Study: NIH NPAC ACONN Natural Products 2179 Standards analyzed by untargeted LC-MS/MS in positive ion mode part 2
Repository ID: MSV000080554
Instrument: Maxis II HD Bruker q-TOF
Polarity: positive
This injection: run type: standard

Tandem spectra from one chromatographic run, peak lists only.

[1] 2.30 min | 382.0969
Intense (above 30% of base peak): 293.0482	121.0289
Moderate (5-30%): 294.0521	99.0262
Faint (below 5%): 122.0312	364.0827	295.0520	117.0338	79.0195

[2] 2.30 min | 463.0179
Intense (above 30% of base peak): 385.0031	306.9910	341.0186	359.0267	121.0284	281.0101	325.0006	282.9878	293.0466	295.0429

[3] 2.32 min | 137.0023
Intense (above 30% of base peak): 95.0090	86.9925	77.9872	95.9985
Moderate (5-30%): 86.0026	104.0122	88.0000	116.0067	107.0008	125.0107

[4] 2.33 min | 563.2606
Intense (above 30% of base peak): 121.0282	193.0857
Moderate (5-30%): 282.1377	199.0775	194.0880	189.0547	326.0938	259.0928	192.9608	79.0214

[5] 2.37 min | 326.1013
Intense (above 30% of base peak): 326.1025	121.0289
Moderate (5-30%): 248.9325	134.9819	189.0551	142.0166	170.9148	186.9366	190.0390	79.0197

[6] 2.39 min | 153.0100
Intense (above 30% of base peak): 97.0079	101.0141
Moderate (5-30%): 123.0111	141.9871	140.9792	78.9952	109.0115	141.0154	104.9953	96.9919

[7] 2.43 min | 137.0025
Intense (above 30% of base peak): 95.9995	95.0101	86.9927	104.0142
Moderate (5-30%): 77.9871	86.0032	87.9944	107.0001	103.9995	94.9747

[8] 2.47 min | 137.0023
Intense (above 30% of base peak): 86.9923	95.9997	95.0071	104.0146	86.0019
Moderate (5-30%): 116.0032	77.9878	125.0133	87.9960	94.9854

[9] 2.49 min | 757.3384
Intense (above 30% of base peak): 737.3139	357.2474	127.0382	237.0303	279.0418	85.0277	219.0176	358.0930	696.3412	431.1995

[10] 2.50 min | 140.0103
Intense (above 30% of base peak): 97.0068	99.0014	125.0013
Moderate (5-30%): 80.9916	79.0180	115.0090	125.9693	118.9929	115.8705	90.9859

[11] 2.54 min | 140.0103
Intense (above 30% of base peak): 99.0031	97.0052	117.0135	124.9667	78.9987
Moderate (5-30%): 129.9677	101.0069	110.0107	127.9729	95.0113

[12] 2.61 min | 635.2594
Intense (above 30% of base peak): 189.0556	121.0286
Moderate (5-30%): 318.1325	528.4984	190.0554	319.1371
Faint (below 5%): 340.1133	519.5012	565.9564	559.0808

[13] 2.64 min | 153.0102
Intense (above 30% of base peak): 97.0067	141.0157	140.9762
Moderate (5-30%): 78.9982	104.9951	101.0142	122.9699	118.0202	74.9285	108.9879

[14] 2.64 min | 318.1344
Intense (above 30% of base peak): 84.9582	121.0293	180.9824	189.0544	162.9764	198.9958
Moderate (5-30%): 102.9715	240.9819	138.9930	122.0322

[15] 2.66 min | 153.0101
Intense (above 30% of base peak): 97.0086	101.0157	78.9963
Moderate (5-30%): 141.0182	140.9792	104.9936	106.9728	90.9474	127.0000	108.9898

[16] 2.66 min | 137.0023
Intense (above 30% of base peak): 95.0092	86.9924	95.9987	86.0036	104.0148	77.9892
Moderate (5-30%): 125.0120	116.0048	88.0004	97.0039

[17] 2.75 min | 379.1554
Intense (above 30% of base peak): 98.9755	176.9915	195.0013	116.9856	134.9969	107.0863	255.0055	93.0695	153.0057	119.0874

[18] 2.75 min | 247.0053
Intense (above 30% of base peak): 186.9281	159.0061	187.0014	171.9052	143.0103	153.8927	143.9847
Moderate (5-30%): 125.0018	168.9181	108.9138

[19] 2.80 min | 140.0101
Intense (above 30% of base peak): 124.9653	97.0095	99.0058	110.0064
Moderate (5-30%): 117.0139	78.9943	125.0026	106.9469	86.9657	98.9877

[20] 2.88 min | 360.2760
Intense (above 30% of base peak): 301.1123	157.0112	173.0029	120.9870	160.1396	139.0001	158.0297	185.0990
Moderate (5-30%): 109.1012	169.1042

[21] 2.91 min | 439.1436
Intense (above 30% of base peak): 79.0204	361.0778
Moderate (5-30%): 167.0849	158.0251	185.0954	169.0997	157.1000	362.0729	276.9813	155.0830

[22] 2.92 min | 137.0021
Intense (above 30% of base peak): 95.0099	86.9926	95.9987
Moderate (5-30%): 116.0046	104.0144	77.9878	86.0009	97.0033	77.0000	88.0414

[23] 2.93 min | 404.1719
Intense (above 30% of base peak): 404.1736	169.0766	128.0597
Moderate (5-30%): 116.0618	145.1038	257.0879	229.0971	143.0865	155.0849	148.0631

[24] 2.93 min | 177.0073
Intense (above 30% of base peak): 95.0084	104.0140	96.0050
Moderate (5-30%): 116.0069	86.0025	117.0027	86.9969	125.0118	126.0082	87.9958

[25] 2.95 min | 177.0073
Intense (above 30% of base peak): 95.0089	104.0140
Moderate (5-30%): 86.0025	96.0063	117.0043	116.0069	125.0121	105.0136	117.9994	86.9982

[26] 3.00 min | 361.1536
Intense (above 30% of base peak): 116.9854	98.9755	195.0006	176.9907	134.9966	177.0081	269.2304	153.0073	213.0111	158.0286

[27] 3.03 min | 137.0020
Intense (above 30% of base peak): 95.0095	95.9982	86.9937	86.0023	104.0134
Moderate (5-30%): 77.9892	116.0056	87.9989	97.0023	125.0120

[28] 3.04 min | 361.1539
Intense (above 30% of base peak): 98.9770	195.0010	177.0037	116.9846
Moderate (5-30%): 152.9897	346.0720	77.0380	301.1057	237.0028	155.0749

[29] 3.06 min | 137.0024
Intense (above 30% of base peak): 86.9924	95.9985	95.0091	86.0024
Moderate (5-30%): 104.0143	77.9885	76.9987	116.0050	87.9941	96.9997

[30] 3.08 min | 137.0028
Intense (above 30% of base peak): 95.0086	86.9924	95.9999	104.0147
Moderate (5-30%): 77.9865	116.0056	125.0129	97.0020	86.0033	108.0109

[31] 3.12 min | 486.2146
Intense (above 30% of base peak): 185.1079	213.1031	256.1077
Moderate (5-30%): 468.2057	144.0802	186.1104	168.0807	268.1110
Faint (below 5%): 214.1048	469.2109

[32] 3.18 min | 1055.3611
Intense (above 30% of base peak): 367.1169
Moderate (5-30%): 385.1272	368.1200
Faint (below 5%): 386.1304	711.2433	369.1289	333.0650	537.1803	537.6809	536.6752

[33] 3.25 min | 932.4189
Intense (above 30% of base peak): 504.2408	148.0398	227.1199	199.1234	393.1700	505.2438
Moderate (5-30%): 484.2332	351.1622	266.0810	411.1829

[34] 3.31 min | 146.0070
Intense (above 30% of base peak): 95.0079	86.9940	134.9197	71.9300	76.9977
Moderate (5-30%): 72.9385	90.9503	95.9960	102.9534	91.9447

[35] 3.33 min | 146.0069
Intense (above 30% of base peak): 95.0089	86.9929	104.0148
Moderate (5-30%): 85.9992	77.9854	134.9190	90.9454	76.9963	88.9682	116.9094

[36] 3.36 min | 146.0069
Intense (above 30% of base peak): 86.9929	90.9464	134.9163	95.0108	108.0088	72.9366	98.9643
Moderate (5-30%): 95.1112	104.0110	117.9754

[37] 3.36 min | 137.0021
Intense (above 30% of base peak): 86.9927	95.0085	95.9981	77.9867
Moderate (5-30%): 86.0029	104.0146	87.9971	125.0118	116.0041	87.9298

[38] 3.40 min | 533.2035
Intense (above 30% of base peak): 427.1409	367.1176
Moderate (5-30%): 213.1422	227.1183	339.1211	428.1404	327.0910	208.0876	241.1361	254.0927

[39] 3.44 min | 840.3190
Intense (above 30% of base peak): 540.2249	541.2286
Moderate (5-30%): 431.1997	432.1967	290.0909
Faint (below 5%): 238.0961	227.1198	464.2033	540.1580	508.1931

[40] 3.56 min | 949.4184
Intense (above 30% of base peak): 255.1137	535.2204	397.1324	341.1049	437.1934	429.1579	430.1624	283.1081
Moderate (5-30%): 284.1159	536.2250

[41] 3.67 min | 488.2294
Intense (above 30% of base peak): 393.1713	351.1603	295.0970
Moderate (5-30%): 355.1173	337.1091	411.1826	309.1490	394.1747	163.0407	293.0804

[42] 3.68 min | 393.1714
Intense (above 30% of base peak): 351.1607	293.0808	295.0997	321.1111	309.1499	265.0878
Moderate (5-30%): 337.1091	264.0786	281.0850	305.1504

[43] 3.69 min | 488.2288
Intense (above 30% of base peak): 393.1713	351.1603	295.0954	355.1171
Moderate (5-30%): 163.0390	337.1069	309.1497	394.1750	333.1490	411.1817

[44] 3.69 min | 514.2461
Intense (above 30% of base peak): 199.1232	227.1194	466.2237
Moderate (5-30%): 258.1257	438.2343	241.1325	467.2226	118.0641	182.0958	484.2403

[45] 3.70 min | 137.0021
Intense (above 30% of base peak): 95.0084	86.9915	95.9981	104.0133	116.0058
Moderate (5-30%): 77.9870	85.9994	97.0031	125.0127	105.0044

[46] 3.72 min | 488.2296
Intense (above 30% of base peak): 393.1722	351.1584	355.1172	337.1120	295.0959	394.1752	163.0389
Moderate (5-30%): 209.0947	352.1629	309.1154

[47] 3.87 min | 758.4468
Intense (above 30% of base peak): 393.1711	351.1603
Moderate (5-30%): 394.1718	333.1486	295.0985	411.1794	309.1506	337.1080	277.2166	305.1528

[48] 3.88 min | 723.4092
Intense (above 30% of base peak): 393.1709	351.1602
Moderate (5-30%): 333.1516	394.1742	309.1491	277.2179	352.1624	295.0966	302.1305	293.0861

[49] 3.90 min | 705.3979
Intense (above 30% of base peak): 393.1712	351.1608	333.1496	309.1497
Moderate (5-30%): 394.1707	305.1520	293.0838	321.1113	302.1330	411.1848

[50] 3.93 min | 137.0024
Intense (above 30% of base peak): 95.9993	86.9923	95.0095
Moderate (5-30%): 104.0133	77.9872	77.9761	116.0066	99.0053
Faint (below 5%): 86.0025	107.9925

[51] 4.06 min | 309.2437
Intense (above 30% of base peak): 188.9690	74.9284	170.9567	152.9460	277.2151	230.9619	161.1328	79.0531
Moderate (5-30%): 107.0874	248.9706

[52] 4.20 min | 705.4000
Intense (above 30% of base peak): 351.1603	393.1713
Moderate (5-30%): 309.1502	333.1493	302.1296	295.0978	352.1645	394.1744	411.1806	293.0803

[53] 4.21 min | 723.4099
Intense (above 30% of base peak): 393.1708	351.1614
Moderate (5-30%): 333.1487	394.1761	352.1638	309.1472	411.1804	295.0967	302.1288	277.2184

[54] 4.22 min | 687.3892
Intense (above 30% of base peak): 351.1605	393.1700	337.1066	277.2198	309.1488
Moderate (5-30%): 163.0399	411.1770	451.1711	305.1617	394.1733

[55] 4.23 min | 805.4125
Intense (above 30% of base peak): 433.1617	745.3952	805.4142
Moderate (5-30%): 746.4020	434.1681	493.1866	389.1748	351.1670	415.1531	745.3303

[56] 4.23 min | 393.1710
Intense (above 30% of base peak): 351.1613	321.1080	337.1086	265.0846	163.0398
Moderate (5-30%): 333.1489	323.0923	133.0271	263.0706	223.1095

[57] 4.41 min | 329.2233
Intense (above 30% of base peak): 329.2223	199.1227	227.1183
Moderate (5-30%): 200.1284	301.1900	213.1369	186.1145	211.1229	212.1294	283.1823

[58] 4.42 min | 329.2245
Intense (above 30% of base peak): 329.2249	199.1245	211.1244	301.1927
Moderate (5-30%): 240.1277	200.1302	197.1087	212.1296	283.1823	227.1180

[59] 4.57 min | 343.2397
Intense (above 30% of base peak): 343.2391	199.1234
Moderate (5-30%): 227.1194	283.1815	301.1917	200.1292	213.1388	197.1091	240.1269	211.1223

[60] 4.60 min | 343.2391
Intense (above 30% of base peak): 343.2386	199.1239
Moderate (5-30%): 227.1189	200.1305	301.1913	283.1850	211.1223	213.1366	240.1236	197.1086

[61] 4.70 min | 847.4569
Intense (above 30% of base peak): 847.4621	433.1627	787.4402
Moderate (5-30%): 788.4401	434.1690	351.1601	389.1725	789.4458	377.2688	352.1606

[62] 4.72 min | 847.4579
Intense (above 30% of base peak): 847.4626	433.1639	787.4420	788.4411
Moderate (5-30%): 434.1702	389.1720	351.1607	361.2830	377.2685	789.4457

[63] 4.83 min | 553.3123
Intense (above 30% of base peak): 251.0484	363.1741	419.2378	307.1099	364.1793	475.3004
Moderate (5-30%): 420.2450	225.0427	299.0564	476.3045

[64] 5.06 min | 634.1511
Intense (above 30% of base peak): 634.1526
Faint (below 5%): 336.3445	210.9050	225.0438	227.0340	155.0887	631.7986	229.0366	444.3655	632.1912

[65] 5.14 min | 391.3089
Intense (above 30% of base peak): 391.3077
Moderate (5-30%): 79.0201
Faint (below 5%): 117.0712	83.0852	97.0307	95.0179	77.0037	93.0359	227.0535	77.0407

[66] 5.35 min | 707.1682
Intense (above 30% of base peak): 707.1736
Faint (below 5%): 225.0541	375.0911	301.0571	357.0677	286.0153	287.0167	359.0627	432.0910	373.0985

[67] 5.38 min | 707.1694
Intense (above 30% of base peak): 707.1743
Faint (below 5%): 167.0544	227.0402	301.0605	357.0648	303.0630	225.0405	227.0695	375.0885	185.8906

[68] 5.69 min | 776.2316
Intense (above 30% of base peak): 355.0699	299.0618	225.0433	371.1035	359.0299	285.0115	223.0646	167.0565	91.0585	429.0901

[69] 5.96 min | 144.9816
Intense (above 30% of base peak): 121.9655	131.9624
Moderate (5-30%): 80.9408	117.9842	90.9379	118.9593	103.9519
Faint (below 5%): 98.9490	120.9627

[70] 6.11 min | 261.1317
Intense (above 30% of base peak): 261.1316
Moderate (5-30%): 194.0113	251.9105	170.9660	170.9916	184.9467	193.9630	135.9735	173.9545
Faint (below 5%): 116.9741

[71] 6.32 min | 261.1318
Intense (above 30% of base peak): 261.1325
Moderate (5-30%): 172.9910	107.0500	103.0540	180.9941	128.0659	82.9475	246.9040
Faint (below 5%): 92.9451	190.0033

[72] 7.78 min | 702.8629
Intense (above 30% of base peak): 226.9520	90.9769	158.9639	362.9260
Moderate (5-30%): 430.9167	294.9418
Faint (below 5%): 227.9567	226.8308	363.9191	498.9315

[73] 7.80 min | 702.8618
Intense (above 30% of base peak): 226.9521	158.9648	90.9764	362.9286
Moderate (5-30%): 430.9166	294.9409	498.9054
Faint (below 5%): 566.8850	159.9691

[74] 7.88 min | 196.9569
Intense (above 30% of base peak): 134.9553	152.9656
Moderate (5-30%): 150.9514	132.9547	155.9704	141.9493	119.9346	119.9615	87.9066	167.9816

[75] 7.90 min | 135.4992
Intense (above 30% of base peak): 86.9935	95.9986	77.9878	95.0085	90.9478	71.9292
Moderate (5-30%): 72.9366	108.9599	104.0127	87.9048

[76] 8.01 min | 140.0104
Intense (above 30% of base peak): 99.0025	97.0063	124.9670	78.9974
Moderate (5-30%): 80.9912	110.0082	119.0110	125.9771	95.9964	108.9688

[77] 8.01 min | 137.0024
Intense (above 30% of base peak): 95.0091	95.9991	86.9928	104.0143	77.9880
Moderate (5-30%): 86.0021	116.0061	76.9963	97.0024	99.0073

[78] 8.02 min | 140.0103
Intense (above 30% of base peak): 97.0078	99.0041	80.9932	124.9641
Moderate (5-30%): 78.9950	88.9912	117.0144	118.9988	108.9676	125.0023

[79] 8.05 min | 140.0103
Intense (above 30% of base peak): 97.0064	99.0024	78.9968
Moderate (5-30%): 80.9921	124.9645	125.0044	122.9748	88.9900	110.0073	117.0131

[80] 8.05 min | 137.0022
Intense (above 30% of base peak): 95.0091	86.9921	95.9977	104.0146
Moderate (5-30%): 86.0034	116.0070	77.9861	76.9980
Faint (below 5%): 99.0054	102.9535

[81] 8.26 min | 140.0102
Intense (above 30% of base peak): 97.0077
Moderate (5-30%): 124.9610	78.9969	79.0147	99.0022	80.9907	90.9800	127.0058	104.9961	125.9724

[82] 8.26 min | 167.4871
Intense (above 30% of base peak): 134.9556	101.9983	109.0068	99.9999	152.9684	108.0178	138.9942	72.9362	90.9468	123.9922

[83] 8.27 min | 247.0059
Intense (above 30% of base peak): 159.0078	143.0119	187.0016	186.9277	171.9053	168.9916
Moderate (5-30%): 140.9972	143.9843	153.8948	124.9999

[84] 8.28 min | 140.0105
Intense (above 30% of base peak): 97.0072	78.9942	99.0044
Moderate (5-30%): 124.9651	80.9915	117.0137	79.9854	134.8656	127.9547	91.9912

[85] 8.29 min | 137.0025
Intense (above 30% of base peak): 95.9987	95.0095	104.0142	86.9936
Moderate (5-30%): 86.0026	116.0040	77.9866	77.0003	125.0102	108.0108

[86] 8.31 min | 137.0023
Intense (above 30% of base peak): 95.0101	95.9982	86.9916	104.0141
Moderate (5-30%): 77.9853	76.9959	97.0029	86.0019	87.9941	108.0108

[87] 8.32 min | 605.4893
Intense (above 30% of base peak): 170.9582	545.4917	152.9470
Moderate (5-30%): 545.9861	546.4936	155.9355	575.4990	247.9314	95.0102	536.4814

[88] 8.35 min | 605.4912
Intense (above 30% of base peak): 170.9570	545.4907	152.9476
Moderate (5-30%): 188.9712	155.9356	546.4879	168.9642	545.9885	575.4905	172.9552

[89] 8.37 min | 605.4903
Intense (above 30% of base peak): 545.4896	170.9581	152.9478
Moderate (5-30%): 575.4942	171.9658	247.9367	155.9376	256.9646	566.9583	173.9478

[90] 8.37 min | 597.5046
Intense (above 30% of base peak): 528.4974
Moderate (5-30%): 498.4995	519.4927	537.5091	136.9745	528.9909	545.4902	545.9793	442.4950	395.4792

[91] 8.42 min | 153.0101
Intense (above 30% of base peak): 97.0068	78.9956	104.9961
Moderate (5-30%): 123.0072	140.9795	90.9466	141.0191	118.0134	101.0127	88.9905

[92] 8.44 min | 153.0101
Intense (above 30% of base peak): 97.0073	123.0075	78.9971	110.0194	140.9776	118.0167	101.0125	105.9189	141.9880
Moderate (5-30%): 104.9928

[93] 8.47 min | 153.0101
Intense (above 30% of base peak): 97.0082	78.9952	140.9799
Moderate (5-30%): 123.0063	101.0142	79.0198	90.9496	110.0191	118.0163	141.0202
